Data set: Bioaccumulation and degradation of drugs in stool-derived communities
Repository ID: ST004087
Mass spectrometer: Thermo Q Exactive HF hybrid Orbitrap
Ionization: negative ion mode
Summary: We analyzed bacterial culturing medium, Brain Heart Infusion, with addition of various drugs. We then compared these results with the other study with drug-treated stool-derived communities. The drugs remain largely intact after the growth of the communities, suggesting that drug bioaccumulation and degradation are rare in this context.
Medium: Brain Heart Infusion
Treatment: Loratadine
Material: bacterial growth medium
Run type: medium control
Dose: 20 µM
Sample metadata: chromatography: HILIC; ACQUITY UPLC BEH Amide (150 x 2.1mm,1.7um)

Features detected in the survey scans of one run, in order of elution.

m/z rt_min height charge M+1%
444.156 0.83 1.8e5 - -
246.044 0.83 1.7e5 - -
275.125 0.83 1.3e5 - -
229.937 0.83 1.3e5 - -
79.956 0.83 1.3e5 - -
292.115 0.83 1.2e5 - -
229.119 0.84 1.2e6 - -
254.067 0.84 6.1e5 - -
425.173 0.84 5.2e5 - -
200.056 0.84 4.5e5 - -
257.067 0.84 4.3e5 - -
182.028 0.84 3.7e5 - -
173.062 0.84 3.3e5 - -
276.113 0.84 3.3e5 - -
149.024 0.84 2.6e5 - -
242.067 0.84 1.9e5 - -
263.035 0.84 1.4e5 - -
231.077 0.85 8.9e5 1 20
194.996 0.85 7.0e5 - -
186.077 0.85 3.5e5 - -
102.019 0.85 2.6e5 - -
199.072 0.85 2.0e5 - -
286.177 0.85 1.7e5 - -
446.291 0.85 1.7e5 - -
85.029 0.85 1.5e5 - -
234.061 0.85 1.4e5 - -
487.145 0.85 1.4e5 - -
325.120 0.85 1.2e6 1 21
332.059 0.85 6.6e5 - -
389.052 0.85 5.9e5 - -
288.109 0.85 4.1e5 - -
304.079 0.85 3.8e5 - -
215.067 0.85 2.7e5 - -
601.159 0.85 2.1e5 - -
432.145 0.85 2.1e5 - -
239.997 0.85 2.0e5 - -
361.096 0.85 1.7e5 - -
119.036 0.85 1.6e5 - -
217.017 0.85 1.4e5 - -
153.066 0.85 1.3e5 - -
136.991 0.86 1.2e6 - -
134.046 0.86 8.6e5 - -
114.019 0.86 7.2e5 - -
253.083 0.86 4.1e5 - -
129.019 0.86 3.9e5 - -
262.097 0.86 3.7e5 - -
334.056 0.86 3.1e5 - -
173.926 0.86 2.2e5 - -
135.010 0.86 2.2e5 - -
217.065 0.86 2.2e5 - -
89.004 0.86 2.1e5 - -
237.088 0.86 2.1e5 - -
359.078 0.86 1.9e5 - -
160.935 0.86 1.9e5 - -
128.959 0.86 1.4e5 - -
297.109 0.86 1.3e5 - -
277.060 0.87 7.7e5 - -
75.008 0.87 2.5e5 - -
567.246 0.87 2.4e5 - -
325.044 0.87 2.2e5 - -
168.066 0.87 2.0e5 - -
298.177 0.87 2.0e5 - -
113.008 0.87 1.5e5 - -
143.034 0.87 5.8e5 - -
105.016 0.87 1.6e5 - -
432.181 0.87 1.3e5 - -
341.044 0.88 8.0e5 1 16
272.125 0.88 8.0e5 1 16
538.209 0.88 7.6e5 1 28
182.045 0.88 5.8e5 - -
296.082 0.88 4.3e5 - -
127.039 0.88 2.9e5 - -
143.046 0.88 2.2e5 - -
99.044 0.88 1.5e5 - -
410.076 0.88 1.5e5 - -
207.008 0.88 1.3e5 - -
468.247 0.89 1.3e6 1 23
272.104 0.89 1.0e6 1 21
318.110 0.89 9.6e5 1 16
355.076 0.89 3.9e5 - -
115.020 0.89 3.7e5 - -
301.083 0.89 2.7e5 - -
279.057 0.89 2.7e5 - -
308.081 0.89 1.7e5 - -
169.014 0.89 1.4e5 - -
309.109 0.89 1.0e6 - -
169.061 0.89 9.7e5 - -
483.212 0.89 7.6e5 1 25
181.098 0.89 2.8e5 - -
537.166 0.89 2.4e5 - -
271.040 0.89 2.0e5 - -
181.061 0.89 1.9e5 - -
242.093 0.89 1.6e5 - -
417.200 0.89 1.3e5 - -
260.104 0.90 1.2e6 - -
286.141 0.90 8.8e5 - -
482.262 0.90 7.6e5 - -
157.011 0.90 2.6e5 - -
209.066 0.90 1.4e5 - -
514.231 0.91 4.8e5 - -
386.114 0.91 4.1e5 - -
171.946 0.91 4.0e5 - -
173.002 0.91 1.7e5 - -
331.115 0.92 1.5e6 1 14
275.104 0.92 1.2e6 - -
60.279 0.92 5.3e5 - -
60.280 0.92 5.1e5 - -
142.050 0.92 3.6e5 - -
127.000 0.92 3.2e5 - -
79.956 0.92 2.9e5 - -
517.231 0.92 2.2e5 - -
273.092 0.92 2.1e5 - -
181.995 0.92 1.8e5 - -
238.049 0.92 1.3e5 - -
115.020 0.92 1.4e6 - -
198.077 0.92 1.4e6 - -
181.050 0.92 1.2e6 - -
158.045 0.92 1.0e6 - -
186.040 0.92 1.0e6 - -
173.045 0.92 1.0e6 - -
505.230 0.92 8.8e5 - -
190.076 0.92 8.1e5 - -
219.077 0.92 7.3e5 - -
202.072 0.92 7.1e5 - -
144.991 0.92 6.7e5 - -
245.984 0.92 6.3e5 - -
362.136 0.92 6.0e5 - -
197.129 0.92 5.8e5 - -
89.260 0.92 5.4e5 - -
316.151 0.92 5.3e5 - -
263.104 0.92 5.3e5 - -
287.125 0.92 5.1e5 - -
135.026 0.92 4.6e5 - -
385.071 0.92 4.6e5 - -
282.128 0.92 4.5e5 - -
277.096 0.92 4.4e5 - -
247.099 0.92 4.3e5 - -
80.964 0.92 4.1e5 - -
242.117 0.92 4.0e5 - -
92.995 0.92 3.8e5 - -
140.035 0.92 3.7e5 - -
269.034 0.92 3.6e5 - -
187.072 0.92 3.5e5 - -
229.952 0.92 3.3e5 - -
161.026 0.92 3.1e5 - -
264.037 0.92 2.7e5 - -
269.115 0.92 2.5e5 - -
119.034 0.92 2.4e5 - -
144.959 0.92 2.4e5 - -
261.108 0.92 2.1e5 - -
502.231 0.92 2.0e5 - -
152.996 0.92 1.8e5 - -
208.010 0.92 1.8e5 - -
242.050 0.92 1.6e5 - -
203.049 0.92 1.5e5 - -
138.987 0.92 1.4e5 - -
353.135 0.93 1.2e6 1 22
172.061 0.93 1.0e6 - -
271.095 0.93 5.4e5 - -
88.788 0.93 5.0e5 - -
114.024 0.93 4.1e5 - -
278.981 0.93 4.1e5 - -
363.141 0.93 3.9e5 - -
223.020 0.93 3.1e5 - -
239.015 0.93 1.4e5 - -
179.056 0.94 1.2e6 - -
201.038 0.94 1.1e6 - -
330.167 0.94 1.0e6 - -
232.975 0.94 9.6e5 - -
460.230 0.94 7.6e5 - -
308.135 0.94 5.2e5 - -
157.011 0.94 5.1e5 - -
244.968 0.94 4.8e5 - -
350.136 0.94 3.7e5 - -
198.023 0.94 3.6e5 - -
231.967 0.94 3.5e5 - -
128.071 0.94 3.4e5 - -
186.045 0.94 1.2e6 - -
87.008 0.94 9.1e5 - -
156.030 0.94 5.6e5 - -
302.065 0.94 4.0e5 - -
302.562 0.94 3.4e5 - -
213.124 0.94 2.6e5 - -
246.098 0.94 2.5e5 - -
181.017 0.94 2.0e5 - -
172.007 0.94 1.9e5 - -
226.109 0.94 1.9e5 - -
254.080 0.95 1.0e6 - -
281.099 0.95 8.1e5 - -
366.177 0.95 6.9e5 - -
332.096 0.95 6.8e5 - -
79.956 0.95 3.6e5 - -
415.220 0.95 3.5e5 - -
146.082 0.95 2.9e5 - -
122.975 0.95 2.7e5 - -
274.120 0.95 2.5e5 - -
316.121 0.96 1.1e6 - -
94.994 0.96 6.2e5 - -
263.125 0.96 5.4e5 - -
99.925 0.96 4.8e5 - -
